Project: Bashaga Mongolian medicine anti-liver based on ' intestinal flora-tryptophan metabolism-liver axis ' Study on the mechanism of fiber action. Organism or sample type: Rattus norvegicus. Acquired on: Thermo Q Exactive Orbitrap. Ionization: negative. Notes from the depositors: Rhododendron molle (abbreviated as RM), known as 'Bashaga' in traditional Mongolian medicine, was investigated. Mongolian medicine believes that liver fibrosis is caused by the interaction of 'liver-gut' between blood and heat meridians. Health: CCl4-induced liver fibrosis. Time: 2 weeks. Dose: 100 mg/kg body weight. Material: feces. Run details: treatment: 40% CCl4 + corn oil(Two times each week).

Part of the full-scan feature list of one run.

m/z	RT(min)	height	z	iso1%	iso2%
180.8411	11.94	9.0e4	-	-	-
115.8852	11.94	7.9e4	-	-	-
524.3564	11.94	7.8e4	-	-	-
654.4568	11.94	7.4e4	-	-	-
525.2882	11.94	5.8e4	-	-	-
223.8718	11.94	5.1e4	-	-	-
173.9251	11.94	3.2e4	-	-	-
590.4497	11.94	2.7e4	-	-	-
248.9213	11.97	2.5e5	-	-	-
545.2935	11.97	2.4e5	1	42	-
118.9255	11.97	2.3e5	-	-	-
115.9152	11.97	2.2e5	-	-	-
346.9299	11.97	2.0e5	-	-	-
507.3142	11.97	1.6e5	-	-	-
178.8427	11.97	1.3e5	-	-	-
598.5155	11.97	1.2e5	-	-	-
115.9250	11.97	1.1e5	-	-	-
145.9255	11.97	1.1e5	-	-	-
221.8739	11.97	9.5e4	-	-	-
240.9015	11.97	8.7e4	-	-	-
134.8637	11.97	8.5e4	-	-	-
146.9264	11.97	7.9e4	-	-	-
255.7907	11.97	7.8e4	-	-	-
128.9272	11.97	6.8e4	-	-	-
467.4102	11.97	6.5e4	-	-	-
171.9094	11.97	6.4e4	-	-	-
220.8724	11.97	3.0e4	-	-	-
478.3070	11.97	2.8e4	-	-	-
561.2870	11.97	2.4e4	-	-	-
126.9037	12.01	4.4e5	-	-	-
521.2573	12.01	3.1e5	1	34	-
160.0239	12.01	2.9e5	-	-	-
115.9236	12.01	2.3e5	-	-	-
356.0469	12.01	1.9e5	-	-	-
115.9231	12.01	1.8e5	-	-	-
115.9160	12.01	1.7e5	-	-	-
328.0519	12.01	1.7e5	-	-	-
228.9440	12.01	1.1e5	-	-	-
400.1473	12.01	1.1e5	-	-	-
204.9312	12.01	1.0e5	-	-	-
202.9281	12.01	9.4e4	-	-	-
592.4652	12.01	8.0e4	-	-	-
463.1592	12.01	7.2e4	-	-	-
163.0250	12.01	5.9e4	-	-	-
537.8731	12.01	4.7e4	-	-	-
237.0610	12.01	2.4e4	-	-	-
137.0092	12.04	3.5e5	-	-	-
129.0180	12.04	2.6e5	-	-	-
133.9223	12.04	1.8e5	-	-	-
181.0134	12.04	8.0e4	-	-	-
453.3945	12.04	7.7e4	-	-	-
159.8856	12.04	7.7e4	-	-	-
106.0397	12.04	7.7e4	-	-	-
216.9439	12.04	7.5e4	-	-	-
764.9007	12.04	6.0e4	-	-	-
507.3662	12.04	5.5e4	-	-	-
157.0505	12.04	2.7e4	-	-	-
525.3252	12.08	1.6e5	-	-	-
235.8432	12.08	4.2e4	-	-	-
779.5623	12.12	7.8e4	-	-	-
457.3687	12.12	7.2e4	-	-	-
523.3091	12.12	5.4e4	-	-	-
200.8853	12.12	4.1e4	-	-	-
310.8413	12.12	3.7e4	-	-	-
571.4359	12.12	3.6e4	-	-	-
374.2005	12.12	3.3e4	-	-	-
593.4780	12.15	2.0e5	1	42	-
224.8029	12.15	4.4e4	-	-	-
763.5385	12.15	4.3e4	-	-	-
227.8298	12.15	3.7e4	-	-	-
369.1732	12.19	1.2e5	-	-	-
517.0565	12.19	8.8e4	-	-	-
509.2938	12.19	7.5e4	-	-	-
515.0593	12.19	6.6e4	-	-	-
266.9844	12.19	3.4e4	-	-	-
134.0348	12.19	3.3e4	-	-	-
275.9044	12.19	3.2e4	-	-	-
309.1739	12.22	4.3e5	1	13	-
407.1891	12.22	9.5e4	-	-	-
394.1510	12.22	4.1e4	-	-	-
357.9597	12.22	3.6e4	-	-	-
214.9282	12.22	3.6e4	-	-	-
596.2870	12.26	8.2e4	1	23	-
146.9710	12.26	7.1e4	-	-	-
681.2640	12.26	5.4e4	-	-	-
745.5454	12.26	3.7e4	-	-	-
766.2415	12.26	3.7e4	-	-	-
557.3143	12.26	3.4e4	-	-	-
519.2412	12.30	6.2e4	-	-	-
243.9117	12.30	5.6e4	-	-	-
397.3320	12.33	2.7e5	1	37	-
497.2576	12.33	1.8e5	1	27	-
906.8510	12.33	1.3e5	-	-	-
904.8534	12.33	1.1e5	1	16	-
908.8467	12.33	7.5e4	-	-	-
902.8552	12.33	6.0e4	-	-	-
265.1478	12.33	5.1e4	-	-	-
191.1069	12.33	3.3e4	-	-	-
636.4469	12.33	3.2e4	-	-	-
323.1681	12.33	3.2e4	-	-	-
